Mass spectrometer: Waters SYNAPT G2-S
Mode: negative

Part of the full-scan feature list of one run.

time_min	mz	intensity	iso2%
0.71	145.062	8.5e2	-
0.91	254.855	8.5e2	-
0.99	228.940	1.1e3	-
0.99	424.900	1.0e3	-
0.99	319.891	9.4e2	-
0.99	151.887	8.9e2	-
0.99	474.882	8.5e2	-
0.99	432.913	7.9e2	-
0.99	152.895	6.8e2	-
1.04	270.958	1.0e3	-
1.04	213.001	9.6e2	-
1.04	370.906	9.5e2	-
1.04	173.093	8.4e2	-
1.04	289.936	8.0e2	-
1.04	292.957	6.3e2	-
1.10	248.968	1.0e3	-
1.10	423.994	7.1e2	-
1.10	314.940	7.1e2	-
1.10	478.980	7.0e2	-
1.10	485.084	5.2e2	-
1.18	327.083	5.7e2	-
1.18	216.920	3.2e2	-
1.24	382.099	1.1e3	-
1.24	127.052	1.1e3	-
1.24	245.114	8.9e2	-
1.24	308.085	6.1e2	-
1.24	267.096	6.1e2	-
1.24	323.038	5.1e2	-
1.32	168.030	7.1e2	-
1.32	254.915	5.1e2	-
1.32	262.981	5.0e2	-
1.32	382.171	3.9e2	-
1.32	248.901	2.4e2	-
1.37	186.929	9.3e2	-
1.37	365.048	8.1e2	-
1.37	229.119	7.0e2	-
1.37	254.925	5.8e2	-
1.37	351.031	5.3e2	-
1.37	146.962	2.9e2	-
1.37	186.939	2.8e2	-
